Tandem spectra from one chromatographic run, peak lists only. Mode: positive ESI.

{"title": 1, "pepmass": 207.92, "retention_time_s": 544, "mz": [148.1543,184.9325,152.0101,180.1420,166.1962,105.0845,121.0802,164.1622,162.9405,189.9585,124.1434,128.9196,145.0250,202.9486,189.1588,162.2028], "intensity": [100,81,58,39,31,31,29,26,24,23,15,12,10,8,5,3]}

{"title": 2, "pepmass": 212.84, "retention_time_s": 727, "mz": [194.9963,196.1677,177.0230,185.1247,157.1763,194.0324,121.0866,170.0986,125.0576,155.9314,122.1069,169.1585,160.9548,109.0867,171.2145,89.8875,152.8311,166.1796,198.8365,143.0568,198.2050,127.1207,167.0092,149.0335,117.0748,97.1216,162.8876,67.0531], "intensity": [100,40,37,36,32,28,23,22,18,15,14,12,12,11,11,9,9,8,7,7,7,7,6,6,5,4,3,3]}

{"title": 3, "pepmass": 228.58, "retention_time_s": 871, "mz": [88.0137,102.0645,69.9364,151.1140,70.9877,193.0691,84.9540,211.1971,172.1727,184.1467,107.9220,89.0285], "intensity": [100,23,17,14,6,5,4,4,4,3,3,3]}

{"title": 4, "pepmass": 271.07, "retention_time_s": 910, "mz": [262.2430,253.2390,211.1994,134.9967,187.2368,171.0696,183.0515,197.0801,247.0061,94.8960,155.0087,239.2859,219.1750,225.1135,255.7858,173.2057,102.0717,163.0506,174.8739,243.1473,157.0908,249.1319,247.8681,242.1693,229.2584,108.9532,235.1253,110.9039,190.1906,88.0352], "intensity": [100,59,47,43,41,38,29,28,28,24,24,24,23,23,21,20,15,14,13,13,12,10,10,8,8,8,7,6,6,4]}

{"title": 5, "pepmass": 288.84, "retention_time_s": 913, "mz": [220.9415,106.0443,158.9112,270.2389,174.9827,271.2759,177.1280,216.1315,261.2423,144.0633,225.2052,228.1646,244.9543,273.3295,287.2813,120.9654,162.9928,280.1705,209.0886,202.9570,88.0317,194.9174,218.2234,134.0991,253.2935,86.0653,136.9243,256.2926,102.0190,204.2534,283.7063,131.8392], "intensity": [100,71,62,47,43,42,36,16,15,14,12,10,9,8,8,7,6,6,6,6,6,4,4,4,4,3,3,3,3,3,3,2]}

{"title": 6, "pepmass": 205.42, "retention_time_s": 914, "mz": [193.1817,200.9160,187.0136,85.9380,202.2293,149.0434,184.1280,81.0942,88.8857,163.0668,106.8877,104.9410], "intensity": [100,25,24,7,6,5,4,3,3,3,3,2]}

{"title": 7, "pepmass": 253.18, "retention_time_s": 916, "mz": [235.1946,192.9047,137.1357,197.0952,230.0466,225.1551,217.2384,250.9523,215.0133,167.1305,127.0921,249.9429,218.9876,110.8702,122.9281,151.0530,169.0607,209.1659,168.1803,96.9682,210.2119], "intensity": [100,26,25,23,19,15,14,13,11,8,8,8,7,6,6,6,4,4,4,2,2]}

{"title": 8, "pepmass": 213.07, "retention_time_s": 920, "mz": [194.9875,177.0271,138.1795,98.9728,210.0283,185.1007,166.8908,113.0791,190.8170,107.9205,64.8856,135.0416,105.0577,85.0495,78.9370,94.9028,106.9392,154.1242,198.0404], "intensity": [100,40,23,17,16,14,9,7,7,6,5,5,4,4,4,4,3,3,3]}

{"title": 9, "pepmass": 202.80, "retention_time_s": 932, "mz": [161.1935,185.0241,147.1425,133.0369,160.0638,112.0006,94.9090,108.9278,199.1221,143.1155,129.0380,107.1376,173.9933,114.0916,144.8824,158.1179,119.1081,192.2403,134.9508], "intensity": [100,90,90,71,32,25,24,21,21,21,12,11,10,8,7,6,5,5,5]}

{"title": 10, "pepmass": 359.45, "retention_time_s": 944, "mz": [341.3964,185.0895,191.1539,328.2347,287.0087,322.2102,330.4070,247.2974,172.9979,291.1276,245.1866,322.9690,275.1286,336.2274,158.9084,193.9788,289.2835], "intensity": [100,32,15,6,6,5,5,4,4,4,4,3,3,2,2,2,2]}

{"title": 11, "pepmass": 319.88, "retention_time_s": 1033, "mz": [273.1241,310.1984,190.9234,297.7133,301.3468,235.0015,259.0962,222.2252,287.9719,245.2449,133.1201,221.0849,284.9998,303.3319,202.0748], "intensity": [100,98,67,67,58,32,27,21,19,18,16,15,10,8,5]}

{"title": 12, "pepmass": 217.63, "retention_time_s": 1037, "mz": [215.8767,208.1874,146.9980,161.0918,175.0074,133.0662,214.8074,119.0057,189.1762,105.0284,80.9032,95.0430,158.9638,109.1396,130.0359,92.9281,208.8946,176.1101,202.2440,190.0573,67.0675,121.1554,172.1585,91.0469,134.0963,111.9552,79.0256,155.1281], "intensity": [100,60,59,50,41,28,25,25,21,16,15,12,11,10,10,8,8,5,5,5,4,4,4,3,3,2,2,2]}

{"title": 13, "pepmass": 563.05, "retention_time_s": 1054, "mz": [427.1628,293.2504,426.1453,427.7885,444.2217,527.4180,553.7102,479.8110,516.8188,428.4511,364.4487,457.7348,490.9315,495.0495,459.1326,506.6553,545.5899,291.1848,436.8817,544.5414,381.2167,521.1326,445.1095,528.2067,470.1762,448.4889,338.8527,524.8359], "intensity": [100,79,47,44,20,16,16,14,10,10,10,9,8,8,6,6,6,4,4,4,3,3,3,3,3,3,2,2]}

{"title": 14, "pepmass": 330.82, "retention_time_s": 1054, "mz": [252.8796,269.1969,273.2817,254.9129,262.9169,270.1288,106.1188,201.1643,251.1366,185.0515,194.0501,307.8074,270.8759,107.9724,261.1599,205.8461,102.0076], "intensity": [100,96,83,78,53,52,49,38,37,30,22,19,17,17,17,12,11]}

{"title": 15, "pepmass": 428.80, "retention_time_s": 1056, "mz": [347.2115,293.2059,348.1722,419.2365,315.3207,397.2580,420.1501,236.0995,200.2544,358.7004,411.2567,317.0707,234.9331], "intensity": [100,71,26,20,6,6,5,5,3,3,2,2,2]}

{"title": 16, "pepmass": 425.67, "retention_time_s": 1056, "mz": [416.3486,235.1517,298.6790,290.2852,252.9264,217.1391,407.4778,225.0053,236.1530,300.3530,297.7658], "intensity": [100,15,12,9,8,8,6,3,2,2,2]}

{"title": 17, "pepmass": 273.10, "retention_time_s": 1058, "mz": [255.2893,230.9690,217.1642,238.9218,148.1250,104.1341,193.2411,135.0105,227.2624,237.2414,136.9956,149.0866], "intensity": [100,18,16,10,9,8,6,5,4,4,3,3]}

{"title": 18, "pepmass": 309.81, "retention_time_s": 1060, "mz": [307.7391,291.1282,296.2037,280.8537,306.8351,297.0203,270.7780,298.0120,282.1078,284.0489,270.0493,271.8560,283.1297,248.8715,265.0590,265.9365,135.0866,303.3611,268.8060,302.0725,292.7200,190.9183,292.1016,295.2997], "intensity": [100,80,43,40,39,31,25,24,22,22,20,12,11,11,10,9,8,8,8,8,7,7,6,5]}

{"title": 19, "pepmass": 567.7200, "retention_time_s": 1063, "mz": [547.1946,431.9245,538.9274,235.2715,538.2692,433.2902,549.4600,296.1702,332.6957,358.3632,562.6025,315.3000,267.1778,293.2120,551.2053,420.2075,430.8687,271.0801,414.4787,362.3929,486.3394,564.6108,295.1270,434.8055,253.8074,555.1659,511.9526,529.6232,188.9647,294.3437,523.2987,289.1863,206.8146,300.8577,217.2551,328.1367], "intensity": [100,37,22,20,20,18,18,17,11,11,8,8,8,7,7,6,6,6,6,6,5,5,5,4,4,4,4,4,4,3,3,3,3,3,3,2]}

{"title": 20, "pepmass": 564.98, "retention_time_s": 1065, "mz": [294.1970,293.1919,429.2820,358.7341,341.0724,358.0024,546.5773,507.2408,547.3568,428.4749,497.5916,339.6831,433.7699], "intensity": [100,89,26,16,8,8,6,4,3,3,3,2,2]}

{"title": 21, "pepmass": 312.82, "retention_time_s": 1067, "mz": [294.1843,295.2388,205.1057,102.0776,162.2047,257.0805,275.9823,252.2159,182.9843,300.8402,207.0053,281.2676,270.2303,298.0621,286.1556,283.9448,149.1931], "intensity": [100,38,10,8,8,6,4,4,3,3,3,3,3,2,2,2,2]}

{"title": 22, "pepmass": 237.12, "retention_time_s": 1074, "mz": [219.2451,181.0532,235.2542,167.0908,207.2562,177.0669,193.1530,162.9290,204.9558,153.0855,131.0857,148.9782,191.1329,178.0467,121.0641,108.9433,109.9739], "intensity": [100,33,16,14,12,11,8,6,6,5,4,4,4,4,3,3,3]}

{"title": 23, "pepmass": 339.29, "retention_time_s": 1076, "mz": [322.2128,321.1484,293.2932,226.1199,241.2670,311.3206,254.8639,115.0661,203.1408,294.0299,310.1541,142.9955,279.2804,170.2029,287.9507], "intensity": [100,73,38,34,26,16,11,11,10,9,9,7,7,7,7]}

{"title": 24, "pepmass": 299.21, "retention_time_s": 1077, "mz": [270.7209,281.1819,252.9926,235.0987,269.8915,160.0180], "intensity": [100,40,27,11,9,2]}

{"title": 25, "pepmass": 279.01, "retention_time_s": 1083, "mz": [149.0741,203.9843], "intensity": [100,23]}

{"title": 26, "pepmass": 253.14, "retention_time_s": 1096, "mz": [235.1625,197.1422,211.1635,225.2280,221.1305,141.0003,217.0344,194.9639,155.1944,122.8715,95.0247,125.0575,235.8113,159.1858,179.0983,207.0171,183.1215,137.1606,93.9012,220.0428], "intensity": [100,29,29,24,18,17,14,14,9,6,5,5,5,5,5,3,3,3,3,2]}

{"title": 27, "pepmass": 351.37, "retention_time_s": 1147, "mz": [275.1163,307.1988,276.2961,315.3272,308.1914,289.0831,301.3044,295.2886,315.9874,293.3187,214.9794,321.0235,187.9947], "intensity": [100,23,10,10,5,4,4,3,3,3,2,2,2]}

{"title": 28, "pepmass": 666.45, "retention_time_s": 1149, "mz": [516.2441,648.3381,592.4442,325.1714,649.4586,457.3852,517.2897,191.1319,610.2812,232.1411,624.2916,589.2577,625.2094,534.2942,248.1638,486.3411,593.5242,392.4158,475.9713,498.4948,458.3889,576.5719,474.1276,321.2848,572.1646,419.3048,530.6627,611.4386,308.1473,305.2308,394.3783,420.2719,475.0084,403.2997,338.6997,546.4025], "intensity": [100,67,21,21,21,19,17,16,16,15,12,11,9,6,6,6,5,5,5,5,5,4,4,4,4,3,3,3,3,3,3,3,3,3,2,2]}

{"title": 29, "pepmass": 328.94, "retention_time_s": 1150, "mz": [268.2924,250.7712,252.8255,286.8539,274.9329,283.1829,311.2294,282.2682,165.1199,297.1454,301.2984,184.8067,243.1924,213.0981,259.2433,174.9490,291.0209,106.0552,226.2350], "intensity": [100,54,35,25,22,21,20,15,13,12,10,10,8,6,5,5,4,3,3]}

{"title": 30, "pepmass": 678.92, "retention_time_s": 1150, "mz": [610.7589,475.1513,661.2551,351.3013,643.1221,593.7980,579.2544,647.1766,485.3612,523.3008,479.4591,603.0635,537.0975,602.1222,291.3225,660.4099,542.5346,537.7758,340.3788,566.2407,587.5798,334.9262], "intensity": [100,68,59,42,25,25,22,22,21,18,14,14,13,11,11,10,10,9,8,7,6,4]}

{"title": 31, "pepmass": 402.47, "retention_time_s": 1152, "mz": [340.4061,235.1412], "intensity": [100,5]}

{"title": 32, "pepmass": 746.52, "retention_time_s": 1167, "mz": [728.4235,458.3669,563.5506,482.5155,532.7683,376.1245,459.9065,510.0027,504.3784,419.0779,609.8961,688.7716,714.1412,290.8861,562.8607,541.5198,680.8048,709.7273,493.4005,433.2794,443.2719,523.4856,430.3414,366.1561,478.6721,590.4707,378.3256,719.5267,729.2407,684.1865,464.1905,703.6912,462.2669,586.4380], "intensity": [100,42,35,29,28,27,27,26,26,25,23,22,22,20,18,17,17,16,15,15,14,14,14,12,11,11,11,11,11,8,8,7,6,5]}

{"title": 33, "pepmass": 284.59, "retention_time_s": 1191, "mz": [87.8854,102.0172,267.2740,242.1506,89.0129,159.0897,243.1983,85.0530,256.3156,130.1163,252.1705,182.9249,90.9147], "intensity": [100,42,6,4,4,4,4,4,3,3,3,2,2]}

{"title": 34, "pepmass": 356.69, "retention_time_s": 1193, "mz": [133.0402,173.1190,159.0141,116.9751,130.9518,185.0686,143.1021,213.1524,338.3668,111.0684,105.0150,134.0758,255.2661,314.1365,223.0906,253.1189,160.1273,170.1356,300.3641,147.0988,199.1836,109.1000,175.1080,265.2969,241.0762,168.9369,211.1344,186.1199,225.2554,119.0240,315.2590,129.1700,171.2164,254.0361,118.1582,182.2243], "intensity": [100,94,79,36,31,29,18,12,12,12,11,11,10,10,9,9,8,8,8,7,7,7,7,7,6,5,5,5,5,5,5,4,4,4,4,3]}

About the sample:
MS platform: LTQ Advantage Max spectrometer
Run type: standard
Method: LTQ Advantage Max
Project: Cyanobacteria, secondary metabolites
MassIVE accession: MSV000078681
